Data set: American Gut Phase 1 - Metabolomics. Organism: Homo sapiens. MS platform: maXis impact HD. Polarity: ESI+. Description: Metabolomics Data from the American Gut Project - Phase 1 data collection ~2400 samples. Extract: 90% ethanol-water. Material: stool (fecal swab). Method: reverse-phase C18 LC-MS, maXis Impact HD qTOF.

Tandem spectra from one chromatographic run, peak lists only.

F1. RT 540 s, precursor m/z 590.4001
mz,intensity
590.398,100
587.545,30
588.558,20
175.134,18
233.170,12
309.324,10
310.315,10
117.090,8
248.166,8
588.321,8
429.282,7
368.364,6
334.242,6
244.175,6
90.976,5
81.030,5
331.228,5
186.101,5

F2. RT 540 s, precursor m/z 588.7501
mz,intensity
310.313,100
273.185,84
117.089,73
586.050,70
302.202,66
304.221,57
82.944,51
288.853,51
209.144,47
184.967,46
198.901,46
248.167,46
177.120,45
204.156,45
281.100,43
438.210,42
287.276,41
560.464,41

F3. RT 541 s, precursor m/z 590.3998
mz,intensity
590.400,100
587.545,46
117.090,26
588.553,22
233.180,16
215.145,14
588.880,13
87.043,12
310.302,12
291.221,11
311.321,11
157.116,10
588.399,10
81.031,9
587.420,9
587.294,8
305.201,8
278.975,7

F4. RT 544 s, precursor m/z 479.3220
mz,intensity
98.984,100
479.321,60
435.361,27
87.031,12
267.175,11
80.947,8
268.169,8
421.218,7
436.974,7
477.273,7
116.996,6
477.352,6
436.361,6
283.272,6
225.235,6
99.080,5
199.059,5
283.292,5

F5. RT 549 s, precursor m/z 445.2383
mz,intensity
445.239,100
443.327,32
399.236,12
107.967,7
265.178,6
342.768,5
386.781,5
341.193,5
133.105,4
259.104,4
400.236,4
119.075,4
232.875,4
139.069,4
407.378,4
146.111,4
149.019,4
144.982,3

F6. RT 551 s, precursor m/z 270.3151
mz,intensity
270.317,100
213.126,6
97.104,5
137.059,5
141.090,4
268.269,4
211.236,4
85.099,4
252.204,3

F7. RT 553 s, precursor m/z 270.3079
mz,intensity
85.098,100
156.018,71
107.085,62
125.094,60
251.147,60
241.157,57
190.170,55
212.136,40
252.231,38
253.215,38

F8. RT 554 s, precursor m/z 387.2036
mz,intensity
385.260,100
169.201,32
205.207,21
284.155,20
340.773,20
215.135,20
213.076,17
131.918,15
200.047,15
252.867,15
283.158,14
229.110,13
367.132,13
297.329,11
302.132,11
370.278,11
209.118,11
237.135,11

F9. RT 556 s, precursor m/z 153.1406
mz,intensity
153.139,100
108.074,6
95.082,4

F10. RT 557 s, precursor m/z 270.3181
mz,intensity
270.317,100
85.102,8
149.085,5
99.119,5
84.985,4
152.097,4
210.180,3
251.041,3

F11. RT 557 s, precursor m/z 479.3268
mz,intensity
479.325,100
98.984,65
435.359,23
267.169,23
477.282,18
124.937,12
292.226,11
116.996,10
465.374,9
85.102,8
169.203,8
206.039,8
142.957,8
157.119,7
190.903,7
474.156,7
477.415,7
311.141,6

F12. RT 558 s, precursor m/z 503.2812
mz,intensity
503.282,100
501.343,16
123.085,8
399.229,7
457.268,6
217.194,6
187.098,6
337.162,5
501.305,5
203.069,5
167.042,5
383.833,5
147.115,4
382.297,4
151.094,4
263.243,4
501.382,4
150.100,4

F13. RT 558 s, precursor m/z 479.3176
mz,intensity
479.320,100
98.985,64
435.364,22
124.943,16
477.282,10
267.172,9
330.140,8
476.500,8
254.991,8
311.129,7
294.288,7
318.978,7
394.150,6
436.376,6
476.381,6
476.408,6
90.977,5
237.072,5

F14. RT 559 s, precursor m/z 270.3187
mz,intensity
270.316,100
85.101,4
99.116,3
149.072,3
99.043,3
228.239,3
205.144,3
114.096,2
207.174,2
107.071,2
233.083,2
158.081,2

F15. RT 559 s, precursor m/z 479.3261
mz,intensity
98.985,100
479.324,89
435.358,14
177.121,11
311.148,10
87.048,9
309.164,8
117.090,8
198.218,8
268.175,8
476.300,7
300.065,7
107.968,7
285.145,7
337.049,6
433.198,6
197.138,6
338.230,6

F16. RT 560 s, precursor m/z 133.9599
mz,intensity
123.964,100
133.960,23

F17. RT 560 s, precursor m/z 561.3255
mz,intensity
561.327,100
282.277,93
310.311,85
559.381,80
559.521,32
515.315,18
124.092,12
309.318,11
327.334,11
371.785,8
559.278,7
520.266,7
519.264,6
175.072,6
445.227,5
495.588,5
158.097,5
509.381,5

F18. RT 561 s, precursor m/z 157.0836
mz,intensity
157.083,100
139.118,12
90.977,7
110.951,6
138.963,4

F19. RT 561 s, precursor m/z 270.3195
mz,intensity
85.101,100
107.944,83
140.157,79
208.182,69
107.962,67
211.136,67
254.247,67
125.096,64
253.099,64
81.070,60
122.105,60
154.162,60
128.073,57
94.028,52
242.074,38

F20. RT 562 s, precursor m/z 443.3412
mz,intensity
443.337,100
441.313,17
191.112,16
399.240,16
441.359,13
164.125,12
272.964,12
337.984,12
177.115,11
402.379,11
103.037,10
369.211,10
385.165,10
426.383,10
219.064,9
299.158,9
381.202,9
236.049,8

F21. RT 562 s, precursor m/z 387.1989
mz,intensity
387.199,100
385.261,47
341.202,15
237.153,9
283.151,8
344.990,7
272.146,7
195.002,7
341.167,7
284.106,6
339.351,6
155.051,6
385.181,5
195.104,5
215.927,5
351.248,5
225.111,5
331.212,5

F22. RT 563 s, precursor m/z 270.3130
mz,intensity
270.317,100
88.101,3
132.986,2
90.976,2
184.979,2

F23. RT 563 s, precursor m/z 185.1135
mz,intensity
185.115,100
150.092,11
117.974,9
114.050,7
142.156,7
114.088,7
160.979,6
129.973,6
143.957,6

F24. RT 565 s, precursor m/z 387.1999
mz,intensity
387.200,100
385.258,36
341.191,11
385.296,9
385.153,6
363.400,6
91.124,5
171.080,5
101.074,4
283.145,4
168.071,4
342.187,4
368.168,4
385.188,4
283.174,4
368.969,4
322.329,3
241.939,3

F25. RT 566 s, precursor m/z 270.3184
mz,intensity
270.316,100
268.273,6
156.020,5
85.102,3
147.114,3
181.085,3
252.129,2
205.083,2
224.199,2

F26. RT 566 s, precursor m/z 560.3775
mz,intensity
282.278,100
558.381,74
519.252,71
299.303,61
515.325,49
273.200,46
521.260,41
214.086,40
516.326,40
158.961,38
558.547,37
479.328,36
473.280,33
556.492,33
415.242,32
543.458,32
103.077,31
389.269,31

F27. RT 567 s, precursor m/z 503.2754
mz,intensity
503.282,100
501.370,13
457.276,10
198.082,9
335.211,8
485.227,8
248.878,8
183.063,7
316.973,7
498.416,6
193.049,6
424.396,6
458.260,6
190.908,6
386.154,6
464.994,6
478.808,6
201.070,5

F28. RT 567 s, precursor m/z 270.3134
mz,intensity
270.315,100
231.977,4
85.099,3
124.085,3
150.099,3
127.109,2
246.906,2
252.201,2

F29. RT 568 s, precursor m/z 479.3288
mz,intensity
479.325,100
98.985,43
400.915,6
140.067,5
87.042,5
311.137,5
117.094,5
325.803,4
266.981,4
271.144,4
256.260,4
435.343,4
477.301,4
228.223,4
250.148,4
267.156,4
283.160,4
292.221,3

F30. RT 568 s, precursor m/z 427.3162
mz,intensity
425.283,100
82.037,59
125.024,59
386.974,56
337.188,49
365.224,49
90.973,46
269.723,44
320.293,44
324.333,44
257.097,41
220.097,39
425.325,39
205.084,37
331.675,37
332.378,37
358.951,36
178.843,34

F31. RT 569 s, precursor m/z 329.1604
mz,intensity
329.157,100
242.296,9
234.865,7
325.887,7
327.213,7
327.177,7
311.273,6
135.079,6
327.258,6
211.077,5
326.381,5
170.039,5
191.027,5
246.895,4
285.805,4
142.121,4
173.039,4
283.782,4

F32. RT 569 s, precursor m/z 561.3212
mz,intensity
561.325,100
559.378,82
282.279,47
559.513,43
310.313,30
559.438,14
515.315,12
124.086,8
234.840,8
539.870,7
130.089,6
516.324,6
339.144,6
353.998,6
452.048,6
168.058,5
521.227,5
161.019,5

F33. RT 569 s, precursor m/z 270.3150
mz,intensity
270.317,100
216.941,6
92.048,5
162.124,4
231.007,3
268.229,3

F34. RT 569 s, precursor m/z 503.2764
mz,intensity
503.283,100
501.375,23
165.926,9
186.972,9
399.230,7
501.322,7
495.252,6
463.341,6
369.208,6
412.947,6
479.829,6
455.104,6
331.072,5
304.979,5
166.049,5
228.042,5
286.821,5
303.121,4

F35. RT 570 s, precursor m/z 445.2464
mz,intensity
445.240,100
443.332,33
399.239,13
400.235,8
90.980,5
195.120,5
151.147,4
427.350,4
442.970,4
442.427,4
279.163,3
378.992,3
89.048,3
278.137,3
382.359,3
439.239,3
381.257,3

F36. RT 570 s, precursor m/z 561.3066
mz,intensity
559.378,100
559.518,48
310.311,28
282.277,27
515.320,21
559.631,7
558.417,7
559.453,6
309.327,6
124.088,5
281.301,5
473.287,5
122.066,5
300.325,5
368.869,5
411.286,5
87.046,5
435.169,5

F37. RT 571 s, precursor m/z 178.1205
mz,intensity
178.123,100
119.048,21
91.053,8
160.968,7
159.057,5

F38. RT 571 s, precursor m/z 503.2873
mz,intensity
503.281,100
457.277,15
500.357,8
458.290,7
458.993,5
501.340,5
486.306,4
135.003,4
241.108,4
465.237,4
226.874,4
291.232,4
269.196,4
358.155,4
221.126,4
444.351,4
501.512,4
440.911,3

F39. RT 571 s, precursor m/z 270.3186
mz,intensity
270.315,100
85.098,4
204.953,3
252.197,3
107.056,2
127.146,2
252.311,2

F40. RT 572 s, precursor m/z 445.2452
mz,intensity
445.242,100
443.333,48
399.226,7
90.978,6
356.699,5
165.088,5
400.233,5
443.206,5
216.927,5
344.144,4
362.964,4
109.097,4
427.225,4
239.144,3
345.190,3
110.062,3
278.975,3
299.158,3

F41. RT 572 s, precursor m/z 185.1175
mz,intensity
185.117,100
143.958,11
143.170,11
156.984,10
170.078,6

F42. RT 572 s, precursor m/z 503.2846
mz,intensity
503.285,100
457.275,11
458.275,6
501.357,5
294.199,5
247.205,5
425.177,4
400.246,4
82.943,4
307.264,4
209.115,3
357.197,3
303.119,3
166.076,3
227.089,3
335.105,3
337.193,3
339.219,3

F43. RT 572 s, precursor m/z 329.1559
mz,intensity
329.157,100
90.976,21
162.908,16
284.819,10
283.155,9
89.059,8
327.244,7
312.241,6
204.106,6
313.201,6
148.085,5
136.073,5
287.813,5
158.966,5
204.984,5
286.120,5

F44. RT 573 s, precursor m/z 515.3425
mz,intensity
83.094,100
308.861,84
177.118,76
358.978,75
512.509,75
119.087,65
513.341,65
291.190,63
471.327,61
267.165,59
268.997,59
185.114,53
377.017,53
472.971,51
101.071,49
288.838,49
257.134,47
283.260,47

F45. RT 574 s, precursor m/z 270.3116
mz,intensity
159.976,100
211.210,89
230.043,73
90.974,62
162.999,62
85.100,58
83.083,56
252.205,53
254.255,44
213.112,40
80.947,38
268.249,38

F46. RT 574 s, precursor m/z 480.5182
mz,intensity
480.518,100
98.982,14
124.937,12
311.131,12
438.331,8
214.965,8
377.198,7
203.132,6
465.324,6
373.098,6
423.145,6
362.159,5
478.326,5
116.108,5
256.261,5
294.941,5
478.526,5
457.235,5

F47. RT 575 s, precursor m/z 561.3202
mz,intensity
559.381,100
561.327,86
559.524,43
310.311,17
282.279,15
515.313,11
519.263,8
516.324,6
515.345,5
326.947,5
322.231,5
222.155,5
457.282,5
397.022,4
191.106,4
521.256,4
553.286,4
558.429,4

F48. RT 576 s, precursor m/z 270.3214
mz,intensity
142.122,100
213.118,88
237.225,88
202.059,72

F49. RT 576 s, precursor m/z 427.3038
mz,intensity
427.303,100
90.977,6
323.171,5
425.207,5
425.284,5
288.974,4
135.005,4
260.081,4
385.106,3
258.131,3
345.314,3
123.077,3
244.979,3
399.177,3
285.173,2
311.295,2
334.952,2
82.035,2

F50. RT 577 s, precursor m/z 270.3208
mz,intensity
148.089,100
90.977,92
233.042,81
145.951,78
86.104,75
111.062,75
153.090,75
131.009,69
151.073,69
207.106,67
227.242,64
162.014,61
268.080,58
85.101,53
268.268,50

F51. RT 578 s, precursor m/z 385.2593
mz,intensity
385.265,100
383.277,71
341.192,23
321.315,14
365.119,14
338.340,14
216.926,13
95.016,13
262.928,12
271.221,10
368.277,8
126.027,8
211.088,8
300.324,7
246.993,7
317.010,7
91.054,6
259.846,6

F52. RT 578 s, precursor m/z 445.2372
mz,intensity
445.242,100
443.336,36
443.298,19
399.235,12
341.192,7
302.142,6
286.995,6
375.202,6
177.049,5
117.951,5
135.042,5
443.209,5
157.086,5
107.967,4
190.895,4
140.070,4
119.050,4
285.915,4

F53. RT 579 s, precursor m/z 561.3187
mz,intensity
559.380,100
561.325,93
559.516,49
515.310,17
479.324,17
282.282,16
310.312,15
299.300,10
519.259,5
226.951,5
155.076,5
293.233,5
369.244,5
418.230,5
128.070,5
352.802,5
559.450,4
115.074,4

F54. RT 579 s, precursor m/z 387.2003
mz,intensity
387.198,100
385.258,26
385.290,8
341.202,4
82.943,4
97.101,3
203.068,3
190.907,3
205.081,3
191.059,3
80.946,3
346.197,3
283.149,2
339.338,2
321.136,2
385.123,2
324.365,2
301.178,2

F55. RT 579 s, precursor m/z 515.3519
mz,intensity
515.354,100
490.991,9
513.367,8
232.109,7
212.238,7
479.332,7
285.286,6
108.909,6
190.898,6
233.195,6
89.058,6
132.986,6
133.101,6
256.266,5
513.446,5
85.030,5
268.809,5
336.978,5

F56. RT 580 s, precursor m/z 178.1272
mz,intensity
178.124,100
119.049,20
120.050,12
160.075,4

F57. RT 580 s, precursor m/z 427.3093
mz,intensity
425.286,100
254.286,98
301.014,98
275.117,86
311.290,79
261.115,74
425.195,70
275.865,67
112.045,63
261.069,63
421.977,63
91.977,58
284.979,58
158.951,56
134.032,54
235.165,51
259.141,51
425.363,51

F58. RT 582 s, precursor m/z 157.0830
mz,intensity
157.084,100
135.981,18
113.070,8
90.978,7
110.017,6
75.052,5

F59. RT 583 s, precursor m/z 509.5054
mz,intensity
282.281,100
509.508,84
254.251,78
281.297,36
226.220,25
299.302,21
310.309,20
271.269,13
283.277,13
253.234,9
506.331,8
255.250,7
89.059,6
96.936,6
281.969,6
190.975,6
300.317,6
327.342,6

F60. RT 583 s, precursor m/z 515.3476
mz,intensity
515.353,100
513.322,12
314.853,9
512.488,8
241.220,8
412.297,8
84.045,7
236.058,7
329.169,7
457.356,7
473.264,7
267.178,7
512.364,7
284.265,6
355.149,6
426.036,6
497.244,6
255.766,6

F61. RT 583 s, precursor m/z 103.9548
mz,intensity
103.130,100

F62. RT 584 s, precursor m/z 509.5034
mz,intensity
254.247,100
282.281,86
509.509,70
226.211,29
253.267,27
281.292,22
283.279,20
271.276,20
299.308,19
310.312,17
507.434,12
255.252,10
447.262,9
225.240,9
507.230,9
253.198,8
371.007,7
253.161,7

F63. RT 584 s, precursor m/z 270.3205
mz,intensity
227.258,100
85.098,94
134.998,87
142.168,65

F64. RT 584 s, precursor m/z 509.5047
mz,intensity
509.509,100
282.277,62
254.251,60
255.253,26
299.302,20
157.124,18
281.296,17
271.273,14
283.281,12
161.141,9
228.234,9
506.343,9
507.315,8
226.214,8
276.161,8
465.337,8
90.977,7
158.966,7

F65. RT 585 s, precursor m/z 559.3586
mz,intensity
519.256,100
557.412,100
515.323,95
557.366,81
232.988,69
80.951,65
556.359,64
203.127,59
249.000,59
458.278,57
161.919,55
179.114,55
556.830,55
299.064,53
171.136,52
88.046,47
517.981,47
415.247,45

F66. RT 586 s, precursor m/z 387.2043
mz,intensity
385.253,100
341.195,65
385.294,30
251.012,23
223.091,21
384.952,19
343.184,18
216.925,16
136.120,14
157.020,14
287.956,14
232.878,13
101.060,11
133.083,11
184.981,11
283.143,11
114.977,11
327.111,10

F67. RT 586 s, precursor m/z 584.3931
mz,intensity
582.368,100
582.868,51
118.099,17
380.254,16
209.119,16
579.101,15
568.461,14
248.853,13
469.324,13
558.024,13
582.544,13
541.019,13
418.847,12
559.351,12
582.462,12
282.268,12
177.143,12
475.313,12

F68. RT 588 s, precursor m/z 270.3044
mz,intensity
85.101,100
254.249,61
201.080,59
246.147,50
129.071,46
184.887,43
268.152,37
268.271,34
138.053,30

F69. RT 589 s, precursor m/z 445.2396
mz,intensity
445.240,100
443.334,42
399.228,22
206.068,7
166.098,6
405.044,6
310.180,5
342.818,5
309.118,5
370.967,4
428.363,4
205.103,4
404.991,4
292.310,4
371.215,4
220.994,4
279.130,4
376.938,4

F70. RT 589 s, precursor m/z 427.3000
mz,intensity
427.303,100
425.296,11
90.977,6
382.269,4
226.947,4
425.234,4
113.066,3
247.008,3
298.974,3
169.039,3
280.997,3
341.208,3
216.918,3
226.201,3
355.179,3
380.314,3
287.145,3
383.217,3

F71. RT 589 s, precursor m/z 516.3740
mz,intensity
514.536,100
479.328,94
513.336,80
238.278,69
513.413,69
192.090,67
513.371,67
184.890,63
349.802,61
431.261,61
209.035,59
254.996,57
84.041,53
237.991,53
268.180,53
349.211,51
448.889,51
101.071,49

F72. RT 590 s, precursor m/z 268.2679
mz,intensity
268.265,100
90.977,59
209.228,34
231.095,27
119.084,26
155.069,24
125.131,23
135.004,21
207.135,20
80.945,18
226.259,17
109.099,14
266.136,12

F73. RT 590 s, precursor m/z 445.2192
mz,intensity
443.337,100
443.299,47
399.230,22
443.215,20
400.239,16
107.967,15
283.153,12
284.194,11
336.004,11
206.945,11
281.149,11
360.042,10
133.088,9
279.160,9
77.040,8
309.132,8
401.239,8
402.005,8

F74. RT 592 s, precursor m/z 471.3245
mz,intensity
469.413,100
371.244,61
162.051,53
468.351,50
362.023,44
269.117,41
430.966,39
185.114,37
260.052,37
469.354,37
226.955,36
387.179,36
468.434,36
469.457,36
443.334,34
469.190,34
453.203,33
469.298,33
